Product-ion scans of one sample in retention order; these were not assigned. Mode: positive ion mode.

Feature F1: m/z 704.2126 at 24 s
<145.0497, 40>
<163.0600, 118>
<272.0646, 31>
<281.0698, 25>
<325.1129, 50>
<353.0919, 40>
<362.0971, 307>
<363.0979, 33>
<365.1057, 999>
<366.1081, 55>

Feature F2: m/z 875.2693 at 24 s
<353.0923, 41>
<362.0972, 999>
<363.0998, 106>
<364.0962, 24>
<533.1538, 116>
<533.6544, 45>
<534.1564, 21>

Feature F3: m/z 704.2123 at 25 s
<145.0495, 43>
<163.0606, 125>
<272.0653, 27>
<281.0714, 20>
<325.1132, 47>
<353.0916, 49>
<362.0969, 312>
<363.0997, 22>
<365.1054, 999>
<366.1097, 65>

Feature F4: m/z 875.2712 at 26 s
<281.0693, 22>
<353.0903, 29>
<362.0970, 999>
<363.0984, 72>
<533.1548, 125>
<533.6583, 46>

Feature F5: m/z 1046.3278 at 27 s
<163.0602, 51>
<325.1136, 42>
<343.1227, 33>
<362.0966, 999>
<363.0982, 78>
<364.0940, 25>
<365.1052, 174>
<533.1550, 420>
<533.6577, 147>
<534.1545, 68>
<534.6568, 23>

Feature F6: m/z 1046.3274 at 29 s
<163.0588, 58>
<325.1130, 63>
<343.1254, 42>
<362.0965, 999>
<363.0988, 99>
<364.0932, 38>
<365.1047, 182>
<533.1542, 464>
<533.6540, 194>
<534.1568, 55>
<534.6584, 33>
<704.7083, 26>

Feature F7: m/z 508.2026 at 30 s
<85.0298, 26>
<103.0570, 64>
<120.0802, 999>
<121.0845, 105>
<131.0502, 51>
<145.0505, 27>
<149.0582, 37>
<150.0637, 37>
<163.0594, 46>
<166.0856, 759>
<167.0898, 61>
<191.0388, 23>
<365.1044, 36>

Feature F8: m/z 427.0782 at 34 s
<158.9978, 244>
<161.0110, 119>
<164.9916, 94>
<170.9972, 226>
<173.0154, 72>
<173.0409, 74>
<177.0064, 115>
<177.0367, 73>
<182.9911, 74>
<185.0059, 188>
<189.0060, 118>
<191.0333, 81>
<195.0177, 115>
<201.0076, 186>
<213.0049, 112>
<219.0549, 79>
<231.0194, 87>
<237.0318, 196>
<241.0508, 77>
<261.0301, 661>
<262.0327, 138>
<263.0620, 77>
<279.0407, 999>
<280.0422, 112>
<297.0552, 101>
<303.0247, 77>
<321.0516, 76>
<362.0906, 84>

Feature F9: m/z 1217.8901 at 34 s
<145.0481, 33>
<163.0593, 33>
<168.0691, 31>
<325.1136, 57>
<343.1209, 54>
<353.0997, 21>
<360.1522, 77>
<362.0972, 999>
<363.0999, 96>
<364.0935, 43>
<365.1024, 216>
<366.1385, 57>
<367.1469, 22>
<533.1556, 923>
<533.6534, 384>
<534.1572, 191>
<534.6652, 44>
<535.1476, 48>
<685.2272, 21>
<703.2130, 36>
<704.2125, 87>
<704.7250, 59>
<705.2095, 20>
<705.2518, 29>
<707.2153, 23>
<876.2919, 56>

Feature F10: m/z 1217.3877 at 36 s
<163.0570, 82>
<322.0482, 21>
<325.1130, 90>
<343.1252, 87>
<360.1507, 50>
<362.0965, 999>
<362.2145, 20>
<363.1002, 49>
<364.0807, 35>
<365.1069, 207>
<365.1735, 21>
<366.1104, 50>
<374.0904, 27>
<533.1541, 963>
<533.6552, 442>
<534.1552, 151>
<534.6512, 38>
<535.1520, 51>
<702.7213, 44>
<704.2130, 49>
<704.7049, 59>
<705.2425, 31>
<706.0977, 21>
<707.2161, 59>
<729.2077, 21>
<876.2917, 65>
<877.3062, 30>
<878.2789, 29>

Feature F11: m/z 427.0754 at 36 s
<116.9824, 71>
<140.9876, 71>
<145.0474, 50>
<146.0199, 59>
<165.0011, 52>
<170.9967, 202>
<177.0054, 120>
<182.0377, 70>
<185.0131, 87>
<189.0035, 214>
<189.0564, 50>
<191.0385, 96>
<195.0198, 92>
<201.0096, 178>
<203.0195, 79>
<213.0108, 97>
<219.0150, 113>
<237.0318, 273>
<244.0169, 72>
<261.0277, 703>
<269.0312, 82>
<279.0362, 999>
<279.1948, 56>
<282.0781, 78>
<297.0554, 69>
<307.0334, 62>
<321.0486, 50>
<345.0960, 64>

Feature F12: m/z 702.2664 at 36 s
<91.0421, 24>
<127.0375, 39>
<145.0500, 119>
<163.0607, 380>
<164.0674, 24>
<200.0455, 22>
<263.0610, 51>
<272.0657, 63>
<281.0712, 64>
<323.0811, 20>
<325.1148, 152>
<343.1221, 45>
<344.0841, 54>
<353.0927, 153>
<362.0975, 999>
<363.0980, 44>
<365.1046, 184>

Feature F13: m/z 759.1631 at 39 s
<219.0196, 79>
<261.0288, 84>
<262.0312, 64>
<263.0380, 43>
<279.0367, 331>
<297.0470, 70>
<321.0489, 422>
<351.0561, 48>
<352.0481, 57>
<375.0602, 44>
<393.0767, 73>
<412.9364, 41>
<417.0455, 421>
<418.0486, 55>
<419.0490, 142>
<435.0524, 365>
<436.0549, 78>
<437.0631, 87>
<441.0917, 54>
<479.0601, 41>
<483.1042, 999>
<484.1078, 316>
<485.1023, 116>
<497.5318, 48>
<513.1044, 74>
<603.1462, 285>
<604.1355, 88>
<604.1722, 58>

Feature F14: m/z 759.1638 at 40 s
<145.0480, 77>
<207.0274, 67>
<261.0283, 416>
<279.0391, 431>
<280.0415, 78>
<287.0239, 73>
<297.0461, 162>
<297.0752, 76>
<321.0505, 707>
<323.1022, 73>
<353.1046, 68>
<362.0885, 120>
<365.1107, 115>
<381.0692, 66>
<393.0753, 82>
<417.0509, 232>
<419.0377, 113>
<420.0589, 75>
<434.0211, 63>
<435.0553, 382>
<436.0574, 120>
<437.0571, 99>
<440.5217, 65>
<483.1017, 999>
<484.1123, 219>
<603.1404, 568>
<604.1512, 260>
<664.5414, 76>

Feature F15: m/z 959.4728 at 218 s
<171.0824, 32>
<183.1464, 123>
<184.1553, 31>
<189.1222, 44>
<211.1430, 255>
<283.1516, 25>
<286.1773, 999>
<287.1775, 196>
<314.2131, 31>
<319.8828, 26>
<365.2089, 27>
<387.2571, 27>
<454.2731, 25>
<494.2278, 31>
<514.1895, 25>
<615.9348, 26>
<618.2446, 32>
<711.7708, 27>
<729.3388, 41>
<748.8679, 30>
<826.1170, 28>
<855.9124, 29>
<858.4048, 36>
<858.6382, 54>
<858.9081, 26>
<859.3977, 42>
<887.9246, 32>
<944.0780, 32>

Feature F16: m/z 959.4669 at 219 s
<143.1234, 73>
<183.1465, 320>
<184.1541, 148>
<189.1202, 96>
<211.1463, 377>
<212.1508, 137>
<215.1425, 75>
<252.1352, 84>
<258.1577, 75>
<286.1774, 999>
<287.1821, 260>
<310.2169, 79>
<337.2768, 64>
<424.2812, 79>
<437.2315, 65>
<475.2025, 75>
<592.3226, 96>
<617.4323, 65>
<635.2989, 67>
<644.3023, 81>
<667.2891, 89>
<729.3521, 70>
<765.6979, 85>
<787.6217, 98>
<796.1306, 84>
<846.9718, 85>
<858.3894, 123>
<888.1821, 71>

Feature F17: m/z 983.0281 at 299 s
<110.0711, 196>
<115.0830, 149>
<169.1319, 195>
<181.0957, 133>
<183.1149, 167>
<183.1460, 396>
<198.1241, 145>
<211.1447, 589>
<226.1190, 999>
<227.1246, 150>
<230.1145, 159>
<233.1265, 128>
<305.1617, 124>
<309.1573, 166>
<323.1671, 323>
<339.2018, 311>
<354.1785, 219>
<396.2302, 127>
<408.2644, 133>
<436.2527, 321>
<441.2468, 132>
<470.2400, 212>
<598.2986, 181>
<616.3619, 134>
<624.3708, 218>
<721.4173, 132>
<889.5333, 127>
<933.5051, 142>

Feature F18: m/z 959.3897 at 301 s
<136.0753, 151>
<169.1328, 139>
<183.1487, 543>
<198.1273, 192>
<201.1222, 135>
<211.1440, 408>
<217.1329, 155>
<226.1182, 999>
<226.1563, 123>
<227.1225, 114>
<245.1288, 170>
<261.1250, 130>
<268.1652, 205>
<318.1492, 129>
<323.1734, 188>
<327.1700, 169>
<340.1607, 163>
<356.1915, 108>
<410.2391, 126>
<436.2525, 150>
<453.2479, 118>
<500.2838, 129>
<511.2893, 137>
<624.3762, 135>
<629.3201, 147>
<698.3535, 112>
<716.3531, 177>
<829.4416, 114>

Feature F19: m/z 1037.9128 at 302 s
<110.0701, 130>
<115.0853, 142>
<136.0748, 196>
<169.0984, 121>
<169.1340, 272>
<183.1489, 512>
<197.1267, 115>
<198.1226, 207>
<211.1439, 435>
<226.1189, 999>
<227.1183, 144>
<245.1276, 160>
<268.1678, 188>
<318.1441, 131>
<323.1758, 131>
<340.1609, 179>
<354.1799, 120>
<367.2342, 162>
<410.2373, 219>
<436.2577, 244>
<440.2491, 117>
<453.2439, 241>
<473.2376, 145>
<511.2850, 149>
<598.3104, 137>
<624.3662, 138>
<698.3478, 130>
<716.3510, 153>

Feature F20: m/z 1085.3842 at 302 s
<136.0749, 211>
<169.0990, 135>
<183.1504, 419>
<197.1302, 115>
<198.1217, 119>
<211.1440, 608>
<217.1332, 212>
<226.1197, 999>
<227.1205, 189>
<233.1280, 131>
<245.1293, 193>
<268.1653, 235>
<282.1808, 187>
<309.1571, 130>
<318.1446, 122>
<323.1689, 121>
<340.1627, 238>
<354.1744, 120>
<367.2353, 153>
<410.2367, 189>
<436.2528, 221>
<453.2509, 179>
<465.2177, 127>
<470.2426, 112>
<578.2936, 157>
<598.2959, 131>
<624.3691, 145>
<716.3557, 112>

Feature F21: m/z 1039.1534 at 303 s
<115.0881, 92>
<136.0756, 209>
<169.0962, 102>
<183.1490, 449>
<197.1282, 123>
<198.1254, 162>
<211.1438, 346>
<226.1182, 999>
<227.1214, 103>
<233.1289, 89>
<245.1292, 137>
<261.1259, 92>
<268.1631, 117>
<282.1834, 91>
<323.1733, 120>
<339.2023, 180>
<340.1646, 133>
<354.1719, 145>
<408.2606, 89>
<410.2410, 133>
<436.2533, 199>
<437.2605, 89>
<453.2461, 104>
<473.2373, 141>
<578.3047, 113>
<598.3113, 88>
<624.3641, 125>
<716.3591, 112>

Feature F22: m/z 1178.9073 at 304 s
<115.0906, 157>
<183.1515, 117>
<198.1248, 161>
<211.1480, 149>
<226.1182, 999>
<268.1616, 119>
<323.1701, 263>
<324.1581, 110>
<327.1653, 242>
<341.1809, 875>
<342.1809, 198>
<354.1742, 139>
<408.2591, 153>
<422.2443, 110>
<436.2529, 235>
<437.2561, 117>
<452.2798, 138>
<453.2505, 177>
<511.2924, 154>
<565.3096, 110>
<566.2993, 95>
<624.3735, 200>
<625.3707, 98>
<806.4211, 109>
<808.4340, 114>
<905.4695, 101>
<946.5396, 132>
<1059.6112, 151>

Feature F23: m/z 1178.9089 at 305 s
<183.1485, 144>
<198.1241, 223>
<211.1452, 274>
<226.1196, 999>
<227.1213, 217>
<228.1277, 85>
<260.1101, 76>
<323.1734, 195>
<324.1687, 83>
<327.1642, 146>
<341.1831, 630>
<342.1856, 242>
<436.2567, 374>
<440.2509, 103>
<473.2543, 94>
<487.2736, 90>
<511.2863, 98>
<624.3665, 156>
<640.3896, 82>
<697.3701, 98>
<719.3990, 90>
<788.3945, 79>
<806.4023, 81>
<887.4782, 145>
<905.4933, 128>
<906.4913, 101>
<1059.6262, 138>
<1060.6189, 107>

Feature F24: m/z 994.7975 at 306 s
<110.0713, 206>
<115.0869, 188>
<129.1040, 208>
<136.0741, 157>
<169.1356, 152>
<183.1487, 612>
<198.1246, 319>
<211.1440, 773>
<212.1432, 147>
<217.1357, 155>
<226.1191, 999>
<226.1499, 184>
<227.1173, 165>
<245.1275, 226>
<261.1203, 152>
<309.1574, 200>
<323.1695, 250>
<325.1882, 165>
<340.1582, 154>
<356.1893, 155>
<410.2348, 179>
<436.2567, 219>
<453.2468, 160>
<473.2397, 167>
<511.2827, 194>
<578.2977, 176>
<624.3782, 159>
<640.3715, 164>

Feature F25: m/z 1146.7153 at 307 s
<101.0747, 135>
<115.0882, 121>
<183.1470, 514>
<211.1422, 298>
<212.1406, 216>
<226.1202, 999>
<226.1555, 201>
<227.1217, 170>
<268.1670, 136>
<308.1972, 124>
<323.1726, 180>
<324.2322, 234>
<327.1636, 113>
<340.1647, 117>
<396.2180, 144>
<408.2653, 132>
<410.2375, 144>
<436.2605, 136>
<453.2392, 198>
<470.2489, 116>
<473.2441, 185>
<511.2864, 200>
<566.3197, 112>
<572.8261, 112>
<579.3018, 125>
<640.3829, 115>
<677.3918, 112>
<885.5053, 121>

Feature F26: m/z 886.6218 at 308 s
<120.0829, 139>
<136.0750, 162>
<169.1354, 195>
<183.1486, 338>
<198.1262, 312>
<209.0914, 121>
<211.1429, 446>
<217.1339, 128>
<226.1184, 999>
<227.1199, 145>
<233.1299, 123>
<245.1283, 215>
<261.1223, 128>
<323.1701, 175>
<327.1642, 127>
<339.2040, 131>
<340.1631, 143>
<340.1841, 124>
<341.1802, 122>
<354.1750, 135>
<436.2558, 107>
<437.2442, 136>
<493.2782, 101>
<500.2798, 162>
<507.2214, 140>
<511.2849, 187>
<624.3748, 122>
<716.3575, 147>

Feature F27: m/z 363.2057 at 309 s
<183.0698, 81>
<184.0707, 27>
<201.0806, 58>
<219.0891, 178>
<237.1010, 999>
<238.1006, 81>
<255.1118, 135>

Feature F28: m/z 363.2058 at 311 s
<143.0033, 35>
<149.0187, 23>
<149.0556, 33>
<177.0075, 25>
<180.9823, 24>
<183.0667, 40>
<201.0776, 130>
<217.0757, 49>
<219.0918, 254>
<220.0892, 21>
<235.0323, 30>
<235.0768, 22>
<237.1015, 999>
<238.0996, 38>
<242.1633, 26>
<249.1234, 21>
<249.9785, 35>
<255.1145, 113>
<262.9669, 22>
<263.0644, 25>
<273.0845, 21>
<288.9868, 27>
<351.8086, 25>

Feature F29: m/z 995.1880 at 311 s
<130.0636, 136>
<169.1350, 192>
<183.1512, 433>
<197.1265, 124>
<198.1248, 193>
<211.1432, 335>
<217.1319, 133>
<226.1190, 999>
<226.1588, 155>
<227.1206, 140>
<240.1339, 147>
<305.1638, 120>
<323.1698, 280>
<325.1890, 126>
<327.1669, 131>
<354.1778, 223>
<367.2292, 130>
<397.2238, 123>
<399.2258, 180>
<436.2487, 223>
<448.2272, 124>
<453.2421, 172>
<460.2307, 139>
<511.2840, 249>
<552.3209, 119>
<624.3731, 233>
<697.3724, 139>
<946.5363, 166>

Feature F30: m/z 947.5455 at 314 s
<84.0459, 137>
<101.0686, 105>
<110.0730, 171>
<183.1472, 347>
<211.1446, 260>
<226.1173, 999>
<227.0983, 124>
<227.1230, 137>
<228.1770, 155>
<245.1246, 130>
<282.1834, 161>
<325.1855, 104>
<327.1663, 158>
<387.1866, 117>
<410.2360, 113>
<456.2343, 124>
<470.2438, 111>
<511.2823, 117>
<516.2755, 138>
<523.3254, 111>
<565.3199, 122>
<578.2993, 128>
<682.8788, 105>
<713.3994, 152>
<726.3521, 110>
<810.1559, 151>
<889.5496, 143>
<894.2347, 111>

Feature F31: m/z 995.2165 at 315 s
<169.1317, 177>
<183.1491, 377>
<198.1220, 294>
<211.1464, 485>
<217.1337, 139>
<226.1173, 999>
<268.1298, 465>
<286.1418, 272>
<294.1798, 199>
<312.1627, 155>
<323.1761, 178>
<327.1678, 182>
<339.2034, 217>
<354.1768, 182>
<367.2288, 140>
<381.2138, 283>
<399.2239, 230>
<436.2514, 244>
<440.2463, 141>
<452.2921, 162>
<453.2398, 166>
<507.2254, 185>
<511.2903, 289>
<598.2999, 179>
<604.3516, 143>
<605.3486, 141>
<624.3788, 173>
<905.4747, 159>

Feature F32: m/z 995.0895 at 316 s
<169.1000, 170>
<169.1309, 190>
<183.1487, 493>
<197.1263, 196>
<198.1239, 232>
<211.1438, 530>
<215.1397, 165>
<226.1191, 999>
<245.1298, 155>
<261.1235, 152>
<268.1258, 265>
<280.1605, 158>
<286.1412, 231>
<309.1555, 159>
<323.1696, 235>
<325.1901, 175>
<327.1675, 208>
<339.2042, 226>
<354.1796, 343>
<381.2121, 370>
<399.2264, 149>
<436.2569, 344>
<448.2259, 174>
<470.2437, 184>
<598.3071, 220>
<624.3664, 184>
<625.3866, 161>
<626.3705, 151>

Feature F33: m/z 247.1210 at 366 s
<98.1026, 116>
<111.0096, 90>
<129.0216, 90>
<147.0804, 84>
<164.9822, 95>
<165.0059, 172>
<170.9958, 100>
<184.0988, 86>
<211.1015, 247>
<229.1112, 553>
<230.1127, 168>
<235.0539, 82>
<239.1226, 89>
<247.1202, 999>

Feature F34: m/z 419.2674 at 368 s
<211.1006, 97>
<212.1029, 25>
<229.1101, 206>
<230.1159, 27>
<247.1215, 624>
<248.1236, 67>
<265.1320, 999>
<266.1353, 92>
<283.1439, 155>
<284.1499, 23>
<419.2668, 27>

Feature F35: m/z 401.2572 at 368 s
<151.0267, 31>
<154.9985, 30>
<193.0078, 44>
<211.0997, 125>
<229.1135, 250>
<231.1356, 32>
<243.0148, 36>
<246.9899, 36>
<247.0847, 55>
<247.1215, 581>
<247.2760, 37>
<248.1230, 80>
<248.9423, 35>
<249.1521, 146>
<251.0556, 31>
<254.9192, 31>
<265.0801, 43>
<265.1321, 999>
<266.1361, 117>
<269.1411, 33>
<278.8914, 41>
<283.1391, 165>
<287.0432, 35>
<289.1439, 41>
<311.1833, 39>
<327.1897, 47>
<337.2054, 35>
<351.0904, 30>

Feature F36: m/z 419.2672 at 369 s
<130.9977, 21>
<135.0098, 28>
<149.0575, 62>
<163.0797, 25>
<211.1006, 108>
<212.1082, 21>
<229.1123, 209>
<244.9918, 23>
<247.1208, 578>
<248.1263, 74>
<249.1285, 23>
<265.1315, 999>
<266.1399, 108>
<267.1372, 41>
<276.0440, 21>
<283.1438, 63>
<284.1434, 34>
<292.2829, 20>
<304.0272, 22>
<354.1699, 25>
<355.0584, 23>
<401.2617, 32>
<419.2725, 70>

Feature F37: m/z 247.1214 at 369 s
<112.9122, 223>
<124.0872, 164>
<169.0538, 187>
<171.8700, 166>
<180.0810, 189>
<193.0317, 198>
<195.1263, 164>
<200.9457, 166>
<211.1086, 419>
<212.0999, 200>
<214.0278, 176>
<223.9968, 170>
<229.1160, 601>
<245.2245, 253>
<247.1230, 999>

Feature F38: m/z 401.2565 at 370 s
<91.0565, 86>
<149.9541, 110>
<188.9479, 75>
<203.0424, 68>
<207.0515, 104>
<211.1006, 244>
<223.0723, 59>
<225.8918, 59>
<229.0760, 89>
<229.1071, 86>
<230.1159, 100>
<243.1300, 60>
<246.9142, 65>
<247.0186, 56>
<247.1201, 835>
<249.1522, 96>
<265.1336, 999>
<266.1336, 256>
<283.1440, 172>
<285.1376, 56>
<301.0541, 63>
<302.9970, 72>
<309.1776, 67>
<313.0043, 57>
<315.9840, 55>
<327.1829, 75>
<385.2844, 65>
<399.3256, 79>

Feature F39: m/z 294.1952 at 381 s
<109.1020, 102>
<112.0315, 138>
<112.9907, 38>
<117.0990, 41>
<119.0083, 41>
<131.0022, 223>
<145.0286, 38>
<149.0121, 446>
<153.0046, 80>
<167.0231, 567>
<167.0733, 61>
<185.0362, 97>
<186.0331, 41>
<188.9273, 40>
<194.1333, 38>
<223.0501, 476>
<227.0375, 43>
<237.1105, 38>
<239.1328, 267>
<240.1308, 73>
<248.1180, 49>
<257.1024, 49>
<257.1399, 284>
<258.1479, 80>
<269.0295, 46>
<269.1200, 50>
<275.1528, 999>
<276.1554, 138>

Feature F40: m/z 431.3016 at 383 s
<112.0288, 285>
<131.0035, 237>
<149.0150, 196>
<167.0224, 251>
<174.9746, 72>
<203.1126, 145>
<204.9310, 64>
<223.0484, 999>
<224.0548, 115>
<231.0962, 63>
<239.1298, 110>
<241.0680, 122>
<246.9931, 68>
<257.1479, 61>
<275.1533, 468>
<276.1504, 74>
<279.2224, 60>
<285.0275, 66>
<293.1628, 185>
<294.1856, 72>
<306.0872, 66>
<313.0848, 81>
<329.2040, 61>
<331.1824, 430>
<337.1975, 78>
<349.1937, 174>
<353.1886, 102>
<403.2372, 63>

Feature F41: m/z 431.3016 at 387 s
<103.0237, 59>
<112.0267, 211>
<121.0346, 53>
<131.0014, 332>
<149.0131, 400>
<167.0231, 466>
<168.0265, 42>
<183.1725, 142>
<191.0250, 50>
<194.1105, 42>
<203.1112, 351>
<223.0497, 999>
<224.0509, 120>
<225.0498, 40>
<239.1303, 131>
<257.1426, 283>
<257.2102, 95>
<275.1538, 705>
<276.1554, 64>
<293.1627, 403>
<294.1962, 260>
<294.6975, 137>
<313.1717, 57>
<331.1815, 634>
<332.1865, 80>
<349.1895, 639>
<350.1874, 88>
<367.1974, 74>

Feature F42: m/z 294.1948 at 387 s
<95.0863, 54>
<98.9761, 36>
<112.0316, 34>
<112.9896, 59>
<131.0011, 284>
<137.0145, 34>
<149.0132, 233>
<167.0237, 550>
<168.0276, 50>
<172.0343, 34>
<183.1755, 90>
<185.0336, 66>
<191.0186, 51>
<195.9453, 36>
<201.1807, 39>
<203.1900, 35>
<205.0598, 40>
<223.0482, 175>
<233.0515, 34>
<239.1358, 114>
<240.1363, 62>
<257.1417, 283>
<258.1433, 45>
<260.1601, 35>
<269.1395, 34>
<273.1319, 40>
<275.1526, 999>
<276.1559, 190>

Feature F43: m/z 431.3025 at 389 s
<86.9791, 48>
<95.0880, 52>
<103.0223, 62>
<112.0285, 354>
<131.0019, 465>
<131.0244, 60>
<149.0115, 470>
<153.0049, 59>
<167.0242, 385>
<183.1756, 65>
<185.0282, 52>
<203.1123, 372>
<213.0850, 55>
<223.0486, 932>
<232.9287, 54>
<239.1320, 191>
<241.0579, 54>
<257.1448, 249>
<257.2111, 84>
<275.1530, 999>
<276.1568, 148>
<293.1149, 50>
<293.1634, 462>
<294.1955, 377>
<331.1797, 466>
<332.1783, 104>
<349.1892, 620>
<350.1913, 106>

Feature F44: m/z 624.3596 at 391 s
<275.1529, 57>
<293.1646, 26>
<331.1771, 37>
<349.1921, 30>
<351.9649, 23>
<393.9662, 31>
<413.9846, 21>
<415.9734, 23>
<455.9860, 29>
<475.9912, 26>
<477.9873, 39>
<513.3419, 21>
<540.0038, 140>
<541.0107, 36>
<558.0159, 28>
<622.0275, 999>

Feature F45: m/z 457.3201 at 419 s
<239.1322, 132>
<240.1386, 20>
<257.1418, 242>
<258.1444, 48>
<275.1531, 999>
<276.1560, 182>
<277.1861, 108>
<293.1624, 436>
<294.1682, 40>
<311.1749, 43>
<316.1813, 22>

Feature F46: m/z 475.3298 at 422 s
<119.0848, 27>
<149.0088, 52>
<167.0204, 39>
<170.9421, 26>
<192.9805, 34>
<198.9394, 38>
<220.9908, 36>
<223.9553, 29>
<239.1298, 119>
<255.1100, 28>
<257.1382, 86>
<258.1363, 37>
<269.0029, 26>
<269.9232, 27>
<275.1521, 999>
<276.1632, 56>
<276.3111, 27>
<277.1913, 38>
<293.1604, 425>
<294.1644, 102>
<310.1385, 37>
<311.1716, 64>
<313.0814, 36>
<316.1828, 32>
<405.1016, 30>
<442.2863, 29>
<457.3188, 58>
<458.3138, 38>

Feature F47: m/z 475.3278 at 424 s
<169.0336, 23>
<216.8624, 25>
<223.1521, 23>
<239.1371, 109>
<257.1456, 217>
<258.1504, 24>
<275.1540, 999>
<275.9501, 23>
<276.1573, 111>
<293.0919, 35>
<293.1656, 504>
<294.1645, 24>
<311.1746, 92>
<337.9840, 32>
<349.2411, 52>
<353.2050, 23>
<354.2067, 34>
<366.7310, 29>
<374.0376, 25>
<380.0262, 24>
<419.1967, 29>
<431.1655, 23>
<443.2455, 34>
<445.1708, 24>

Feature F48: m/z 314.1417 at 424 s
<133.0669, 43>
<137.0312, 41>
<149.0610, 166>
<165.0444, 48>
<167.0576, 47>
<175.9784, 39>
<179.0584, 59>
<189.0074, 61>
<193.0927, 45>
<219.0627, 45>
<219.1687, 44>
<230.0767, 63>
<231.8646, 45>
<233.0768, 38>
<237.0865, 44>
<239.1314, 158>
<255.1023, 70>
<257.1453, 177>
<273.1124, 51>
<275.1527, 999>
<276.1557, 156>
<291.8087, 54>
<293.1644, 379>
<294.1649, 139>
<296.2055, 44>
<303.9423, 43>
<309.1548, 110>
<311.1733, 99>

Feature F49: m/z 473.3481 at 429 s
<95.0857, 39>
<112.0278, 565>
<121.0326, 73>
<131.0002, 186>
<149.0127, 152>
<150.0153, 39>
<167.0223, 393>
<185.0358, 120>
<211.2065, 141>
<217.1261, 542>
<223.0484, 999>
<224.0543, 109>
<267.1617, 118>
<271.1571, 56>
<285.1733, 239>
<285.2416, 70>
<286.1692, 61>
<303.1848, 599>
<304.1891, 130>
<321.1955, 158>
<322.2287, 211>
<322.7309, 105>
<339.1972, 50>
<341.1893, 44>
<359.2084, 393>
<361.2192, 46>
<377.2216, 300>
<378.2199, 48>

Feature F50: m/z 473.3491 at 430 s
<88.0190, 54>
<95.0844, 103>
<112.0274, 651>
<121.0328, 161>
<131.0008, 245>
<149.0138, 167>
<167.0235, 156>
<211.2049, 72>
<217.1262, 530>
<219.1277, 54>
<223.0472, 999>
<224.0638, 62>
<241.0552, 59>
<249.2287, 59>
<267.1637, 175>
<285.1812, 112>
<303.1841, 628>
<304.1885, 124>
<305.1919, 63>
<321.1934, 209>
<322.2233, 268>
<327.0699, 61>
<341.1979, 60>
<359.2082, 417>
<360.2078, 59>
<363.1986, 79>
<377.2225, 200>
<400.2430, 103>

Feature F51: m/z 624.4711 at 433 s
<112.0282, 48>
<167.0223, 22>
<217.1274, 214>
<223.0494, 87>
<226.1324, 28>
<303.1853, 59>
<322.2257, 449>
<322.7293, 158>
<323.2274, 41>
<325.2352, 999>
<326.2385, 70>
<331.2333, 20>
<359.2097, 94>
<377.2201, 72>
<540.0081, 26>
<622.0272, 185>

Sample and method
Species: Homo sapiens
MS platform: maXis
Study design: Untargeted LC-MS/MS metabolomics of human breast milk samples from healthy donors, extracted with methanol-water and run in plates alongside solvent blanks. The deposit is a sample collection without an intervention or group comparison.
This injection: clinical group: healthy; material: breast milk; method: positive ESI, C18 RP-UPLC, maXis Impact, 5 uL injection; extract: methanol-water (4:1)
Repository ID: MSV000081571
